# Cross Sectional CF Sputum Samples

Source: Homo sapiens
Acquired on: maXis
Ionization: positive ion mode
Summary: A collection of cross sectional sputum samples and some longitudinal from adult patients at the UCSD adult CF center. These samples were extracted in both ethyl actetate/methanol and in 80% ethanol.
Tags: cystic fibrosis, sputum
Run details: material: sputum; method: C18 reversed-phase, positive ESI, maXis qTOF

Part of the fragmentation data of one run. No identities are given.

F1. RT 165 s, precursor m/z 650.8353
650.8308   350
649.2961   286
648.3092   413
640.7742   243
632.3480   220
569.3303   226
536.3625   240
529.2959   220
521.3089   270
510.2210   266
466.1452   246
456.7904   226
455.2495   220
440.2247   420
436.2172   230
429.1998   243
419.2260   223
352.1886   220
340.1829   233
337.1052   250
332.1771   226
328.1081   266
324.0088   230
286.0983   223
275.1676   220
249.9200   246
247.1297   230
244.0933   280
203.1059   283
198.0887   236
186.0913   253
185.0906   586
158.0994   216
157.0981   999
129.1060   220
109.0867   223

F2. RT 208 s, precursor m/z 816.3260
814.4330   172
699.2386   400
681.2368   204
585.2222   172
584.2171   289
494.2367   198
477.1855   226
460.1673   204
456.1741   230
455.1747   999
437.1670   228
427.1923   226
409.1687   231
397.1739   174
363.1663   176
362.1603   190
361.1048   212
360.1012   411
358.1651   346
344.1473   315
342.0934   319
341.1489   287
340.1504   439
312.1573   165
286.1755   204
246.0785   178
245.0753   755
244.0936   212
233.1100   233
229.1516   430
229.0848   218
227.1024   200
217.0787   178
215.1351   249
183.1146   191
86.0970   233

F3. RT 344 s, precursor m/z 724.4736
627.0751   124
572.3319   124
552.0273   126
522.0262   134
514.0089   126
513.2834   131
502.1971   153
489.2932   162
487.2612   119
486.1560   124
482.3327   126
451.2964   124
439.8973   138
439.1932   134
438.5204   138
438.1942   441
437.1929   999
412.0203   141
373.2365   124
337.1180   134
336.8509   131
311.2724   129
310.2786   160
308.7802   126
284.1782   122
263.8002   157
251.1471   145
243.1624   145
243.1314   143
229.1270   141
218.9543   136
215.1477   131
176.0345   134
175.1166   117
173.1216   155
110.0814   129

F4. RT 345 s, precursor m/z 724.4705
712.4119   149
693.4227   117
674.5919   113
648.7544   134
628.3600   109
592.3594   124
572.3889   111
563.8600   103
542.6327   101
512.9681   101
504.1769   128
491.6944   118
488.2226   147
469.3454   107
452.0314   101
439.1892   117
438.2664   153
438.1932   332
437.1944   999
415.2789   103
405.1689   107
387.1630   113
382.1646   107
332.0519   103
306.6808   111
291.0929   107
234.1371   134
226.0410   136
215.1400   124
201.9939   132
201.1077   107
197.1301   99
187.1390   120
164.0039   120
130.9101   109
130.0653   128

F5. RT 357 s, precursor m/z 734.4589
731.5829   52
690.3851   51
664.3926   45
626.3091   53
620.0513   50
610.8586   60
559.9963   47
557.0319   54
537.2978   49
522.2491   45
502.3043   50
496.3253   48
480.7451   48
445.2233   54
440.2082   84
439.1970   150
438.1956   189
437.2711   47
437.1934   999
437.0233   59
436.9485   52
426.7818   45
423.2777   51
348.7538   59
319.1323   46
302.1168   46
243.1284   58
231.8191   48
184.0730   262
135.0063   52
129.1059   54
120.0817   46
109.1033   55
98.0212   47
84.0963   55
84.0799   53

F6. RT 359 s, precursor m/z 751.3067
748.6065   140
703.3885   116
659.7628   113
652.3391   138
635.8518   152
631.6980   116
607.3306   138
607.0366   150
606.5474   135
573.3166   130
561.3043   135
472.0279   150
456.8497   145
438.1957   611
437.1915   999
431.1911   128
417.0998   171
415.2059   118
371.2496   116
366.1537   125
363.2458   171
361.0742   135
337.2536   135
337.1038   348
327.1616   164
267.1134   140
219.1072   121
215.1353   118
196.0959   123
163.0430   135
155.0833   121
136.0707   142
129.1081   123
115.0757   140
105.0673   111
86.0934   121

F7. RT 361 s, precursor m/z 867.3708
793.2725   59
790.5425   43
698.9250   50
688.8187   44
678.3510   39
672.8532   40
611.8217   56
604.5415   41
564.7007   40
490.2830   39
476.2789   48
465.1473   48
456.1817   55
455.2409   39
455.1666   91
455.0684   38
454.1699   506
453.1666   999
449.2210   51
446.9319   41
438.1952   43
437.2350   43
437.1903   122
392.2096   43
365.4049   47
357.1565   58
356.1842   57
302.1546   43
252.9208   38
245.1348   45
203.0577   40
165.1388   58
159.0922   52
135.0108   45
119.0482   39
104.0510   38

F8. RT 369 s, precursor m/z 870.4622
866.9392   90
783.1987   77
757.2145   81
737.1260   74
710.3073   80
703.3803   97
682.6346   91
679.2161   77
631.8583   74
613.3275   80
591.2742   74
590.2880   100
587.8253   103
564.2899   88
562.8081   85
557.3132   84
548.3019   80
532.2729   72
476.2617   142
456.1704   91
455.2261   77
455.1707   281
454.1680   333
453.1660   999
439.3368   82
437.1881   75
390.2870   85
332.8060   78
326.2384   94
249.1570   74
232.0945   80
201.1209   90
147.1131   74
136.0685   103
134.9392   82
86.1006   88

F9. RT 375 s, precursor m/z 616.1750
616.1753   999
614.1740   77
613.1357   69
558.2289   68
557.2430   60
557.1624   283
516.0935   70
496.2855   87
489.1239   66
448.7748   59
439.2079   61
438.2061   67
437.1889   188
436.1884   59
431.2659   65
415.2347   69
411.4679   66
384.2313   81
376.9405   60
372.2465   54
338.2695   65
337.3767   61
337.2704   291
305.0575   59
283.0254   96
280.8737   76
264.9963   75
204.0647   64
201.1079   62
189.0426   57
165.1235   55
155.0052   62
135.0040   55
94.8606   69
93.0666   69
69.9034   61

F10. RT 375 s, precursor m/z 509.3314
473.8744   50
454.9486   53
453.1695   75
438.1919   92
423.1796   72
412.7189   97
409.2691   46
396.0301   84
395.0417   110
374.2052   70
365.0063   65
356.2744   56
354.8800   67
348.1897   67
339.0913   51
314.9556   58
286.9431   101
269.8466   53
257.0539   75
252.9304   101
242.1128   62
236.0453   113
217.0847   67
217.0261   91
200.0718   75
185.0948   39
185.0731   192
184.0734   999
183.9983   84
173.1295   130
172.0301   101
129.1263   118
125.0299   121
125.0033   251
115.9582   43

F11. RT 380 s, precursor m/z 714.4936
687.3945   86
582.1992   73
497.1904   68
494.3249   68
470.2241   66
437.1922   246
431.0836   72
413.3163   68
406.0055   79
404.2330   72
401.0179   81
398.0854   66
365.0209   61
351.2041   65
343.9918   66
317.0578   70
302.2892   77
301.2864   70
300.2906   277
288.1157   65
285.1826   64
284.2769   109
284.1143   68
283.2796   492
282.2785   999
265.2776   146
264.2718   81
263.2288   85
252.2677   128
243.1064   66
211.2153   94
198.9988   68
184.0746   121
177.0406   64
135.0869   91
67.9230   72

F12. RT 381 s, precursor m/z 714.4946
615.1747   53
497.1934   55
442.1871   55
438.1938   64
437.1992   54
386.8267   57
382.7789   52
337.2684   72
334.8580   51
332.1932   48
316.3257   57
301.8886   58
301.3026   64
300.3363   56
300.2881   158
299.1351   59
298.2041   48
290.8522   56
283.2818   277
282.2770   999
252.2723   52
244.2237   62
233.0190   51
217.1021   48
206.0515   56
186.0966   72
184.0741   161
173.1242   66
171.8345   48
163.1445   69
141.0596   52
140.1473   52
135.0015   58
119.0840   56
110.0709   56
86.0950   64
